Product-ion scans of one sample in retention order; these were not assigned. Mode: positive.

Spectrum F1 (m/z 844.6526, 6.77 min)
184.0721 : 11
786.5979 : 100
844.6492 : 22

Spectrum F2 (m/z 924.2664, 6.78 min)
184.0667 : 1
207.0363 : 2
267.0009 : 4
281.0481 : 5
297.0796 : 1
341.0176 : 10
355.0704 : 22
371.1029 : 23
415.0287 : 2
429.0908 : 21
445.1155 : 10
503.1033 : 3
519.1199 : 1
519.1553 : 3
786.5981 : 3
889.2308 : 10
889.2719 : 1
924.2661 : 100

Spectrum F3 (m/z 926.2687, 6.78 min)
341.0211 : 4
343.0159 : 4
355.0707 : 10
356.0702 : 6
357.0624 : 8
371.1010 : 18
373.1051 : 4
429.0822 : 11
430.0761 : 5
431.0876 : 11
446.1163 : 5
447.1118 : 5
504.1152 : 4
521.1374 : 7
786.5953 : 10
786.6318 : 4
891.2391 : 14
926.2634 : 100

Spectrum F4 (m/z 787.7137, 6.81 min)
86.0979 : 5
125.0001 : 11
184.0724 : 100
184.8565 : 5
184.9609 : 6
185.0749 : 39
504.3433 : 3
505.3470 : 3
522.3548 : 4
523.3584 : 6
604.5388 : 3
785.0889 : 23

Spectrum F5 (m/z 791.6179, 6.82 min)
164.0074 : 1
184.0725 : 8
185.0752 : 3
186.0775 : 5
187.0804 : 2
605.5470 : 2
606.5534 : 12
613.5115 : 1
628.5410 : 1
649.5154 : 1
650.5198 : 9
651.5336 : 9
748.4992 : 3
774.6121 : 5
786.6025 : 2
789.0921 : 1
791.6130 : 100

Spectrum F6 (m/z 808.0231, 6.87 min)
146.9796 : 7
184.0735 : 41
601.5391 : 3
603.5404 : 17
625.5196 : 70
652.5167 : 3
652.5386 : 7
653.5615 : 8
666.5562 : 29
666.5968 : 3
667.5579 : 8
749.5117 : 100
749.5845 : 13
786.6027 : 85
787.5993 : 14
787.6343 : 3
788.5980 : 9
788.6328 : 3

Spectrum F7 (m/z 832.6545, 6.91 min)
184.0734 : 12
603.5346 : 2
604.5344 : 8
649.5142 : 2
745.5557 : 8
773.5131 : 2
774.5994 : 100
832.6467 : 26

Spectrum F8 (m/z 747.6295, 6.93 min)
184.0724 : 6
603.5364 : 2
604.5355 : 26
605.5397 : 24
606.5428 : 100

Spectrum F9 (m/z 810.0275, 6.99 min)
125.0000 : 3
184.0731 : 100
626.5095 : 2
627.5318 : 2
750.5065 : 3
800.6158 : 2

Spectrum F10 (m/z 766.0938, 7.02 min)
164.0077 : 4
184.0723 : 4
339.2896 : 7
603.5411 : 9
625.5190 : 100
627.5359 : 3
707.4897 : 4
723.4883 : 14

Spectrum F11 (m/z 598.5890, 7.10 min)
59.0631 : 15
225.1157 : 2
264.2747 : 1
265.2749 : 2
335.2862 : 7
535.5226 : 15
563.4815 : 7
581.4604 : 8
598.5889 : 100

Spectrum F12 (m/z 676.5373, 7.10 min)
266.2890 : 5
279.2724 : 8
285.2425 : 4
312.2613 : 1
313.2737 : 41
334.2403 : 1
364.2626 : 25
392.3047 : 3
436.2647 : 2
438.2998 : 2
492.3551 : 1
506.3602 : 5
535.4972 : 10
535.5212 : 4
535.5464 : 1
641.5334 : 2
658.5364 : 2
676.5294 : 100

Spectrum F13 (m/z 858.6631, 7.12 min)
184.0730 : 16
629.5507 : 12
630.5555 : 5
675.5380 : 7
771.5743 : 5
799.5373 : 4
800.6135 : 100

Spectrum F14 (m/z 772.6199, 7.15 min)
184.0732 : 18
629.5494 : 10
630.5548 : 15
631.5579 : 100

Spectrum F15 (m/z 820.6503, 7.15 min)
184.0735 : 8
393.3373 : 7
679.5675 : 100
762.6031 : 56

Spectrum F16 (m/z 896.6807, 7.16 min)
184.0734 : 12
711.6298 : 6
812.6096 : 9
813.6207 : 59
838.6368 : 100
896.6852 : 38

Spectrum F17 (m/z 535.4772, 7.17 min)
252.2695 : 8
253.2737 : 8
264.2690 : 94
265.2725 : 100
282.2790 : 11
283.2823 : 14
505.5198 : 6
517.5178 : 26
535.4703 : 21

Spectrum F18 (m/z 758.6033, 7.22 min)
184.0724 : 14
617.5500 : 100

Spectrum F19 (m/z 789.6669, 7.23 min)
86.0977 : 4
124.9999 : 10
184.0721 : 100
184.8563 : 6
184.9607 : 6
185.0745 : 38
505.3463 : 3
524.3704 : 4
525.3723 : 6
606.5536 : 3
787.0986 : 25

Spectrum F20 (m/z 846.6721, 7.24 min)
184.0732 : 10
705.5748 : 6
788.6155 : 100
846.6675 : 20

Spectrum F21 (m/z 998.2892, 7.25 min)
221.0879 : 1
223.0628 : 1
267.0008 : 2
281.0509 : 6
297.0808 : 2
341.0159 : 6
355.0700 : 19
371.1013 : 17
415.0393 : 1
429.0884 : 14
445.1189 : 11
503.1060 : 6
519.1396 : 2
651.1460 : 1
725.1608 : 1
741.1779 : 1
963.2494 : 11
998.2864 : 100

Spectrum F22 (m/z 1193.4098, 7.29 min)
184.0729 : 6
627.5359 : 4
751.5182 : 3
784.5844 : 4
787.6039 : 3
787.6307 : 3
788.6136 : 100
789.6117 : 18
789.6371 : 8
789.6625 : 3
790.6142 : 8
790.6506 : 4
808.6366 : 3
810.5956 : 94
811.5811 : 4
811.6121 : 4
814.6251 : 22
1189.5763 : 3

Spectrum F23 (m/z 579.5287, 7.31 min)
95.0868 : 1
253.2506 : 1
276.2657 : 2
297.2371 : 1
301.1404 : 16
311.2545 : 1
325.2667 : 2
325.2825 : 1
339.2896 : 1
561.4705 : 2
561.4991 : 1
561.5471 : 6
579.5355 : 100

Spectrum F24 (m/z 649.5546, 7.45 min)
59.0634 : 41
305.2320 : 9
325.2239 : 13
339.2802 : 11
351.2511 : 10
361.2836 : 13
379.2677 : 15
438.4068 : 21
530.5308 : 47
537.3161 : 8
548.5479 : 100
589.4814 : 83
590.4852 : 8
614.5048 : 17
631.5851 : 22
631.6278 : 54
632.5163 : 12
632.5351 : 18

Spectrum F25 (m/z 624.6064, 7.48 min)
59.0625 : 11
311.2605 : 7
313.2658 : 8
324.2592 : 7
325.2768 : 9
326.2789 : 13
327.2881 : 8
337.2723 : 8
338.2801 : 7
339.2858 : 15
340.2978 : 13
341.2903 : 10
352.2970 : 9
353.2700 : 21
589.5097 : 100
606.5880 : 6
607.5190 : 16
607.5425 : 6

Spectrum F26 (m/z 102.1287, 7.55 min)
58.0672 : 3
60.0470 : 100
60.0826 : 21
84.0823 : 3
102.1279 : 93

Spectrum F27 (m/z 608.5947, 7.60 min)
285.2384 : 3
309.2433 : 15
311.2556 : 5
313.2733 : 5
327.0760 : 6
328.0851 : 6
339.2896 : 64
341.3072 : 6
383.1577 : 3
384.1443 : 12
439.2033 : 15
440.2047 : 36
495.2673 : 25
496.2697 : 100
551.3305 : 11
552.3293 : 91
573.4893 : 44
591.4968 : 8

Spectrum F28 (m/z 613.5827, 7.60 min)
311.2569 : 5
312.2615 : 13
313.2646 : 18
314.2684 : 11
315.2800 : 4
338.2732 : 2
339.2851 : 13
340.2914 : 24
341.2950 : 30
342.2973 : 17
576.5088 : 6
577.5086 : 6
578.5121 : 100
596.5201 : 8

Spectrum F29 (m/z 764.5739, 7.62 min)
101.1090 : 1
102.1285 : 16
184.0712 : 1
439.2042 : 1
495.2610 : 4
551.3259 : 6
579.5347 : 1
607.3879 : 12
663.4514 : 31
762.1198 : 1
764.5720 : 100

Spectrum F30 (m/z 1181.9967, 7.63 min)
589.4755 : 39
615.4952 : 100
1181.9857 : 22

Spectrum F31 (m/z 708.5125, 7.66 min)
184.0682 : 1
439.1974 : 5
495.2658 : 15
551.3312 : 18
567.5588 : 4
607.3932 : 25
663.4490 : 62
708.5104 : 100

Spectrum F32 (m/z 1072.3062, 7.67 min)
221.0835 : 1
223.0639 : 1
266.9981 : 2
281.0488 : 5
297.0817 : 1
341.0151 : 4
355.0696 : 19
371.1006 : 15
415.0390 : 1
429.0886 : 12
445.1198 : 12
503.1096 : 5
519.1359 : 3
577.1268 : 2
815.2028 : 1
1021.2500 : 1
1037.2732 : 12
1072.3070 : 100

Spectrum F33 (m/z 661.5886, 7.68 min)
203.1801 : 6
204.1826 : 4
269.2254 : 9
270.2312 : 7
287.2371 : 15
288.2419 : 13
311.2573 : 4
312.2617 : 3
337.2744 : 29
338.2785 : 27
339.2907 : 69
340.2933 : 86
361.2756 : 14
362.2793 : 19
363.2892 : 11
364.2950 : 11
626.5214 : 91
644.5315 : 100

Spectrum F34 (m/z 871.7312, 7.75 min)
184.0725 : 13
811.6455 : 3
813.6833 : 100
871.7371 : 18

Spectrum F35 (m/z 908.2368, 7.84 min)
207.0312 : 1
223.0614 : 2
266.9982 : 2
281.0522 : 5
297.0823 : 2
341.0178 : 5
355.0695 : 16
371.1015 : 19
429.0902 : 8
445.1179 : 11
503.1019 : 1
503.1323 : 1
519.1290 : 1
519.1497 : 1
629.5181 : 1
630.5079 : 2
905.3061 : 1
908.2379 : 100

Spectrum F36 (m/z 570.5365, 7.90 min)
285.2383 : 3
309.2769 : 4
313.2759 : 31
314.2757 : 37
341.2978 : 2
535.5120 : 5
551.5073 : 3
552.5046 : 100

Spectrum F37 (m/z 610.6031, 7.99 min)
309.2485 : 3
311.2589 : 30
313.2725 : 13
326.2921 : 3
337.2741 : 8
339.2903 : 45
341.3043 : 17
355.0779 : 3
575.4995 : 100
577.5164 : 5
592.5664 : 2
593.5140 : 6

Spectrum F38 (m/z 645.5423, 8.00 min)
205.1953 : 1
261.2596 : 1
271.2410 : 1
289.2521 : 5
339.2897 : 15
341.3040 : 1
363.2892 : 2
535.4874 : 1
553.4912 : 2
627.5338 : 12
643.4863 : 1
645.5381 : 100

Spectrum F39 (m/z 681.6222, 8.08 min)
439.2049 : 2
440.2068 : 3
495.2654 : 6
496.2702 : 14
551.3291 : 5
552.3314 : 18
607.3932 : 4
608.3947 : 31
664.4573 : 100

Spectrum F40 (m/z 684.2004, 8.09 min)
147.0666 : 1
207.0333 : 2
221.0843 : 4
266.9995 : 2
281.0520 : 3
295.1039 : 1
324.9850 : 1
341.0186 : 17
355.0702 : 11
400.9869 : 3
429.0890 : 26
445.1199 : 1
475.0103 : 1
489.0481 : 1
667.4553 : 1
667.4866 : 1
682.0233 : 1
684.2037 : 100

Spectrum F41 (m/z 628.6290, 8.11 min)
250.2528 : 9
262.2533 : 94
264.2689 : 9
280.2643 : 15
327.2894 : 13
328.2926 : 24
329.2948 : 16
339.2893 : 13
340.2929 : 23
341.2953 : 18
592.5370 : 4
593.5414 : 100
598.5844 : 4
610.5920 : 26
611.5475 : 8

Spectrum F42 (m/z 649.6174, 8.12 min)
262.2521 : 10
263.2556 : 14
264.2612 : 11
265.2673 : 3
281.2648 : 3
282.2696 : 2
613.6040 : 8
629.6021 : 6
630.6058 : 3
631.5421 : 3
631.6132 : 100
649.6185 : 40

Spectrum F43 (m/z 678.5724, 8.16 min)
340.2986 : 3
341.3007 : 1
353.2750 : 3
365.3057 : 2
377.3004 : 2
379.2823 : 5
381.2990 : 17
407.3178 : 8
409.3251 : 2
409.3406 : 2
573.4820 : 10
601.5187 : 4
629.5630 : 3
643.5591 : 20
660.6382 : 2
661.4625 : 1
661.5632 : 12
678.5729 : 100

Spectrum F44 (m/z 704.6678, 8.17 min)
59.0633 : 8
184.0733 : 5
628.5925 : 1
628.6154 : 1
644.4979 : 2
646.6490 : 1
668.5931 : 1
687.5444 : 1
687.5721 : 1
702.4297 : 1
704.6616 : 100

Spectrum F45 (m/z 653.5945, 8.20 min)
327.2885 : 14
328.2894 : 15
329.2951 : 2
339.2893 : 25
340.2908 : 21
341.3078 : 2
342.3136 : 3
343.3133 : 7
344.3107 : 4
351.2923 : 2
353.3028 : 14
354.3078 : 18
365.3025 : 12
366.3062 : 9
618.5527 : 100
635.6070 : 2
635.6288 : 2
636.5642 : 9

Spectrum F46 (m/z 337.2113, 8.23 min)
59.0634 : 100
81.0684 : 4
166.0977 : 3
201.0436 : 2
254.1294 : 5
279.0924 : 7

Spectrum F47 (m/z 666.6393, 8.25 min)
314.2773 : 3
339.2897 : 6
340.2935 : 10
341.2984 : 7
342.3082 : 3
343.3121 : 2
364.2894 : 3
365.3025 : 5
366.3093 : 6
367.3124 : 5
629.5476 : 3
630.5525 : 5
631.5561 : 100
648.6268 : 5
649.5674 : 16

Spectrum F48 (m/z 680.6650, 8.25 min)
439.2028 : 5
495.2659 : 19
551.3281 : 24
607.3909 : 35
663.4536 : 100

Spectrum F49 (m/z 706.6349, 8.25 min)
59.0633 : 100
60.0835 : 7
184.0747 : 34
629.5516 : 5
629.6066 : 5
648.6234 : 8
704.3843 : 6

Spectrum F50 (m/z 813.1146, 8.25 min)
184.0736 : 100
185.0811 : 17
264.2737 : 21
278.2859 : 13
282.2858 : 7
292.3034 : 8
632.6082 : 10
632.6431 : 56
633.6306 : 19
650.6246 : 11
650.6734 : 31
752.5424 : 12
753.6036 : 53
794.6676 : 29
794.7014 : 50
794.7252 : 9
795.6620 : 25
795.6950 : 9

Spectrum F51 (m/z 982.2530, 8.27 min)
223.0652 : 1
267.0010 : 2
281.0518 : 4
297.0822 : 2
341.0169 : 5
355.0695 : 16
371.0993 : 18
415.0374 : 1
429.0869 : 9
445.1186 : 13
503.1068 : 2
519.1393 : 3
595.1371 : 1
982.2573 : 100

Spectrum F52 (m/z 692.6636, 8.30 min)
300.2778 : 5
301.1419 : 6
302.1441 : 4
317.2826 : 4
318.2877 : 9
319.2913 : 5
339.2896 : 34
340.2921 : 49
341.2961 : 29
366.3096 : 5
391.3216 : 15
392.3231 : 38
393.3265 : 25
413.2651 : 12
414.2674 : 15
656.5778 : 4
657.5709 : 100
675.5831 : 89

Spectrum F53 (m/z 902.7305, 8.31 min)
184.0724 : 8
601.5333 : 2
603.5322 : 100
605.5504 : 2
815.6830 : 3
815.7141 : 2
844.6754 : 56
885.8076 : 4
902.7217 : 47

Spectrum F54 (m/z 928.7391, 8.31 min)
184.0732 : 6
603.5475 : 5
629.5478 : 4
870.6930 : 100
928.7384 : 35

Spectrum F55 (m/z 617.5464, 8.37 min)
250.2530 : 3
251.2539 : 2
262.2511 : 2
263.2534 : 1
313.2750 : 3
314.2754 : 6
315.2780 : 7
316.2812 : 3
341.3101 : 3
342.3101 : 5
343.3107 : 6
344.3117 : 4
580.5323 : 3
581.5652 : 1
582.5387 : 35
599.5958 : 12
600.5557 : 3
617.5532 : 100

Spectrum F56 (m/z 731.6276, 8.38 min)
59.0634 : 11
184.0721 : 9
331.2263 : 1
342.3107 : 2
383.2827 : 2
386.2730 : 1
630.6135 : 8
671.5435 : 2
671.6075 : 1
685.4973 : 1
685.5096 : 1
714.5825 : 4
731.6204 : 100

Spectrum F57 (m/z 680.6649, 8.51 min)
59.0630 : 4
341.3051 : 3
342.3048 : 5
343.3120 : 3
378.3073 : 4
379.3122 : 2
381.2997 : 31
383.3172 : 2
409.3305 : 39
439.2020 : 5
495.2638 : 19
551.3265 : 23
575.5018 : 31
607.3893 : 32
645.5714 : 10
663.4513 : 100
663.5759 : 4

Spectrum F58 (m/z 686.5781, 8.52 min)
113.1344 : 1
149.0236 : 5
167.0331 : 2
205.0854 : 1
279.1606 : 5
385.3292 : 1
391.2845 : 20
408.3076 : 1
523.4701 : 1
576.5064 : 1
598.5067 : 1
651.5786 : 1
669.5847 : 1
684.3144 : 1
684.3772 : 1
686.5683 : 100

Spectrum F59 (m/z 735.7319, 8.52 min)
59.0622 : 1
88.1132 : 20
184.0726 : 10
185.0799 : 3
262.2359 : 1
264.2652 : 2
321.2098 : 1
336.1996 : 1
349.2374 : 1
612.6043 : 1
630.6136 : 16
631.5466 : 1
648.6205 : 6
648.6537 : 2
675.4818 : 1
733.2183 : 1
735.7282 : 100

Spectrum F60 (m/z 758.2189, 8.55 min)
147.0656 : 2
184.0736 : 1
207.0319 : 2
221.0839 : 4
266.9984 : 1
281.0511 : 20
295.1039 : 1
326.9667 : 2
341.0188 : 9
355.0676 : 7
415.0372 : 6
429.0887 : 10
475.0026 : 1
503.1061 : 16
741.1943 : 1
758.2206 : 100

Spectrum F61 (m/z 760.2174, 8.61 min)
184.0728 : 38
281.0471 : 7
282.0484 : 4
283.0491 : 3
313.2767 : 2
341.0230 : 2
343.0235 : 2
355.0740 : 2
357.0647 : 2
417.0382 : 2
430.0925 : 3
430.3314 : 2
431.0697 : 2
431.0975 : 2
505.0963 : 5
743.1721 : 2
758.1630 : 2
760.2209 : 100

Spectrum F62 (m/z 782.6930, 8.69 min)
184.0726 : 34
313.2756 : 12
339.2929 : 16
491.4016 : 13
493.4228 : 21
509.4251 : 21
521.4460 : 13
523.4686 : 20
537.4481 : 38
549.4930 : 100
565.4722 : 15
577.5164 : 76
599.4990 : 53
641.6185 : 57
697.5792 : 69
722.6013 : 26
723.4929 : 76
765.6359 : 13

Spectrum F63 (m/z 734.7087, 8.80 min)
59.0618 : 4
184.0720 : 73
272.2376 : 5
290.2509 : 4
369.3488 : 16
409.3354 : 18
410.3342 : 32
411.3317 : 22
434.3338 : 6
435.3648 : 4
465.3867 : 5
628.5439 : 4
629.5335 : 18
633.6115 : 5
699.5918 : 5
717.5987 : 23
732.2908 : 5
734.7079 : 100

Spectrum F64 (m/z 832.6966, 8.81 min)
184.0716 : 2
533.4183 : 9
535.4279 : 3
545.4498 : 3
547.4670 : 6
549.4804 : 3
559.4271 : 2
561.4494 : 10
563.4643 : 7
573.4909 : 4
575.5028 : 15
577.5179 : 5
589.4805 : 2
690.6402 : 2
691.6441 : 15
797.6633 : 12
815.6821 : 5
832.6942 : 100

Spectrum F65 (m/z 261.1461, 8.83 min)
98.9753 : 100
99.9763 : 20
140.0036 : 18
141.0019 : 41
141.0379 : 24
158.9969 : 56
159.0361 : 38
160.0391 : 28
201.0559 : 7
244.2035 : 54

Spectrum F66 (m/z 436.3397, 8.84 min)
71.0878 : 2
88.1098 : 1
149.0224 : 24
167.0324 : 10
197.1326 : 1
217.0492 : 4
261.0445 : 14
261.1481 : 4
279.1593 : 16
353.1826 : 1
354.3693 : 3
357.9386 : 1
375.9437 : 1
377.1291 : 9
391.2884 : 34
419.2996 : 1
419.3207 : 22
436.3374 : 100

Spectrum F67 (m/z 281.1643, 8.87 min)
93.0352 : 2
121.0279 : 4
122.0331 : 2
123.0358 : 3
149.0233 : 56
150.0267 : 83
151.0282 : 100
205.0836 : 3
206.0880 : 7
207.0933 : 16
239.1475 : 3
281.1659 : 22

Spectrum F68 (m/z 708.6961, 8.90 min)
59.0631 : 6
265.2516 : 4
409.3297 : 100
437.3606 : 3
603.5323 : 67
632.6302 : 2
691.5813 : 4

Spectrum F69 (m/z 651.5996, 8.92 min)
252.2684 : 5
253.2717 : 3
264.2679 : 38
265.2715 : 31
282.2786 : 8
283.2812 : 6
603.6251 : 6
615.6249 : 23
632.6321 : 3
633.6350 : 100

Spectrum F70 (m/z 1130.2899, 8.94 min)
266.9991 : 1
281.0502 : 3
297.0848 : 1
341.0165 : 3
355.0690 : 11
371.1004 : 14
429.0872 : 7
445.1189 : 10
503.1053 : 2
519.1367 : 2
1126.6604 : 1
1130.2942 : 100

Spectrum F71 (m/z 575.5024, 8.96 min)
81.0767 : 1
109.1018 : 1
121.1017 : 1
149.0230 : 11
150.0241 : 4
205.0860 : 7
206.0872 : 4
219.2065 : 1
237.2170 : 2
265.2595 : 1
279.1592 : 15
280.1629 : 13
280.1953 : 1
296.1839 : 1
297.1903 : 1
339.2881 : 1
573.6888 : 1
575.5031 : 100

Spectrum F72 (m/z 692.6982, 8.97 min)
59.0625 : 4
289.2522 : 3
301.1398 : 27
302.1415 : 20
339.2946 : 2
341.2991 : 5
369.3343 : 10
391.3257 : 3
413.2638 : 55
414.2671 : 100
423.3742 : 3
577.5121 : 10
577.5375 : 3
657.5874 : 12
674.6651 : 4
674.6862 : 4
675.5743 : 7
692.6939 : 87

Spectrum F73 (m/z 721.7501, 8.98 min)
59.0628 : 2
88.1137 : 2
311.2591 : 2
339.2888 : 20
340.2922 : 17
397.2711 : 2
421.3669 : 15
422.3687 : 23
449.4008 : 2
450.4036 : 3
686.6157 : 100
704.6210 : 16

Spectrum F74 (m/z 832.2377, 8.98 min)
147.0652 : 1
207.0324 : 1
221.0834 : 5
266.9999 : 2
281.0502 : 10
295.1053 : 1
326.9667 : 1
341.0193 : 4
355.0700 : 28
369.1210 : 1
400.9877 : 1
415.0356 : 4
429.0875 : 5
489.0575 : 1
503.1058 : 5
577.1246 : 2
815.2151 : 2
832.2385 : 100

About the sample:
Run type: pooled QC
Method: positive mode QTOF
Data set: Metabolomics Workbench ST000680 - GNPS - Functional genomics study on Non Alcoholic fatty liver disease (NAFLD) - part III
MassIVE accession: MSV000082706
